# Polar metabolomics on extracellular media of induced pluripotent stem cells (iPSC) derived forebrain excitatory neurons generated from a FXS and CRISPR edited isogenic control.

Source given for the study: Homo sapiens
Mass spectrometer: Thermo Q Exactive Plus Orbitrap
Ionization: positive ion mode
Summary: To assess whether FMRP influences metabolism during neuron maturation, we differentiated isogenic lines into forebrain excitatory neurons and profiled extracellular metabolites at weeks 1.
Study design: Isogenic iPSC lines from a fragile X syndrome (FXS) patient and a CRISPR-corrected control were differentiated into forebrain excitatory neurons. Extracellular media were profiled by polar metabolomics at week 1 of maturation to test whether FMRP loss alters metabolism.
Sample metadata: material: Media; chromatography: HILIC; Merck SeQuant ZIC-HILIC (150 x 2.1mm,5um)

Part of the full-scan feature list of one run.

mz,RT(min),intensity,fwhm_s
157.061,6.32,4.8e4,9
138.103,6.32,4.7e4,16
123.040,6.34,4.5e5,44
162.113,6.34,3.0e5,16
128.954,6.34,2.8e5,14
190.051,6.34,2.4e5,32
126.066,6.34,1.7e5,35
141.102,6.34,1.5e5,44
145.069,6.34,1.4e5,29
163.098,6.34,1.3e5,23
137.065,6.34,1.1e5,37
252.048,6.34,9.6e4,34
405.200,6.34,7.5e4,16
175.098,6.34,7.3e4,33
167.082,6.34,6.7e4,16
204.088,6.34,6.6e4,23
149.071,6.34,5.7e4,22
131.082,6.34,5.2e4,10
144.113,6.34,5.1e4,9
351.206,6.34,4.8e4,17
374.160,6.34,4.4e4,12
176.092,6.37,4.4e5,19
236.149,6.37,1.3e5,17
152.082,6.37,1.0e5,30
234.185,6.37,6.2e4,22
212.033,6.37,5.0e4,9
73.077,6.39,5.3e5,14
193.134,6.39,2.7e5,40
97.992,6.39,2.0e5,52
146.980,6.39,1.8e5,29
149.082,6.39,1.4e5,22
138.066,6.39,1.2e5,33
129.066,6.39,1.1e5,32
169.097,6.39,1.1e5,30
220.040,6.39,1.0e5,14
588.191,6.39,1.0e5,16
185.071,6.39,1.0e5,22
117.066,6.39,9.2e4,26
294.599,6.39,9.0e4,16
179.093,6.39,7.9e4,27
123.092,6.39,7.8e4,22
139.988,6.39,6.0e4,19
202.043,6.39,5.3e4,9
423.183,6.39,4.9e4,10
130.106,6.39,4.6e4,9
171.055,6.39,4.5e4,14
105.066,6.39,3.7e4,10
115.123,6.41,4.1e5,32
110.072,6.41,3.9e5,33
225.131,6.41,2.8e5,37
199.087,6.41,2.3e5,25
132.121,6.41,2.2e5,9
141.066,6.41,1.7e5,32
102.092,6.41,1.5e5,43
198.080,6.41,1.2e5,27
161.096,6.41,1.1e5,26
151.098,6.41,1.1e5,25
148.087,6.41,8.9e4,17
213.066,6.41,8.1e4,20
210.134,6.41,8.0e4,23
167.118,6.41,7.8e4,13
261.121,6.41,7.8e4,23
201.102,6.41,7.1e4,14
167.093,6.41,6.9e4,25
108.069,6.41,6.8e4,20
120.102,6.41,6.5e4,25
265.112,6.41,5.4e4,14
89.071,6.41,5.4e4,17
178.108,6.41,5.0e4,20
181.097,6.41,4.0e4,13
130.086,6.44,4.3e5,27
172.116,6.44,3.1e5,43
222.116,6.44,2.9e5,24
137.082,6.44,1.6e5,29
76.076,6.44,1.5e5,32
220.133,6.44,1.2e5,39
200.184,6.44,1.0e5,33
143.118,6.44,9.0e4,29
137.071,6.44,6.7e4,23
202.069,6.44,6.6e4,13
237.052,6.44,6.4e4,6
164.082,6.44,5.6e4,22
353.207,6.44,4.6e4,16
166.134,6.44,4.2e4,12
130.123,6.46,2.6e5,37
118.073,6.46,1.8e5,7
138.091,6.46,6.0e4,10
255.101,6.46,5.6e4,23
373.138,6.46,5.4e4,6
182.085,6.49,2.4e5,29
356.218,6.49,2.2e5,16
202.180,6.49,1.8e5,49
372.319,6.49,1.6e5,39
158.154,6.49,1.5e5,43
204.066,6.49,1.3e5,9
228.086,6.49,1.0e5,16
196.080,6.49,8.4e4,9
488.394,6.49,6.8e4,6
221.092,6.51,2.2e5,23
418.177,6.51,9.6e4,11
198.124,6.51,8.9e4,12
268.104,6.51,7.4e4,33
70.066,6.53,3.2e5,10
100.076,6.53,2.5e5,30
236.073,6.53,2.1e5,44
162.076,6.53,1.2e5,37
189.123,6.53,9.8e4,27
213.160,6.53,8.1e4,26
279.114,6.53,7.6e4,10
263.146,6.53,7.1e4,13
118.127,6.56,3.8e5,13
298.161,6.56,3.3e5,13
118.098,6.56,3.3e5,16
313.067,6.56,3.2e5,11
374.213,6.56,2.8e5,13
257.147,6.56,2.2e5,33
271.129,6.56,1.0e5,14
245.161,6.56,9.9e4,11
89.108,6.56,8.8e4,30
257.057,6.56,7.7e4,9
118.045,6.58,3.9e5,14
76.095,6.58,3.9e5,14
190.144,6.58,2.3e5,16
315.062,6.58,1.2e5,10
98.097,6.58,9.6e4,19
232.118,6.58,8.4e4,10
171.109,6.58,7.7e4,11
94.066,6.58,7.1e4,11
196.058,6.60,2.9e5,7
256.115,6.60,2.7e5,13
256.059,6.60,2.4e5,14
293.080,6.60,2.0e5,13
320.143,6.60,1.2e5,14
186.149,6.60,1.0e5,16
96.081,6.63,4.4e5,16
238.086,6.63,3.4e5,14
222.109,6.63,1.9e5,17
260.113,6.65,4.6e5,17
330.116,6.68,4.1e5,13
218.040,6.68,3.9e5,16
343.121,6.68,2.8e5,18
365.104,6.68,1.3e5,13
112.076,6.68,1.1e5,13
277.191,6.68,1.1e5,16
354.169,6.70,5.2e5,18
445.165,6.70,4.0e5,14
216.123,6.70,3.7e5,7
188.092,6.70,3.7e5,13
126.092,6.70,3.4e5,20
364.100,6.70,2.7e5,16
180.102,6.70,2.7e5,11
511.193,6.70,2.5e5,14
316.079,6.70,1.6e5,16
217.155,6.70,9.0e4,9
322.087,6.72,1.7e5,13
327.158,6.77,3.3e5,14
386.082,6.77,2.7e5,10
145.134,6.79,4.8e5,7
309.035,6.79,3.1e5,14
246.095,6.79,3.0e5,11
119.079,6.79,2.8e5,21
74.079,6.79,2.5e5,17
294.130,6.79,1.8e5,13
182.092,6.82,3.9e5,14
224.113,6.82,2.8e5,18
390.148,6.82,2.7e5,10
287.054,6.82,2.7e5,16
406.126,6.82,1.5e5,9
425.096,6.82,1.3e5,7
269.081,6.84,4.7e5,11
155.557,6.84,3.7e5,10
486.187,6.84,3.3e5,11
114.056,6.84,2.3e5,7
116.681,6.87,2.4e5,17
371.123,6.91,4.7e5,14
79.042,6.94,5.4e5,14
501.165,6.94,4.3e5,27
115.465,6.94,2.2e5,21
495.148,6.98,3.7e5,21
172.116,6.98,2.8e5,118
95.050,6.98,2.8e5,11
131.053,7.01,3.6e5,13
71.072,7.01,2.2e5,11
284.085,7.01,2.2e5,11
185.064,7.01,1.7e5,18
188.101,7.03,3.3e5,13
172.108,7.03,2.1e5,13
203.223,7.03,1.1e5,24
89.071,7.05,2.7e5,17
173.092,7.05,2.2e5,29
283.070,7.05,1.7e5,10
101.108,7.05,1.5e5,10
82.066,7.05,1.2e5,11
241.092,7.08,5.2e5,20
116.085,7.08,3.9e5,4
174.128,7.08,1.8e5,13
734.236,7.08,1.6e5,7
118.065,7.10,3.1e5,16
258.067,7.10,2.3e5,24
101.071,7.10,1.7e5,21
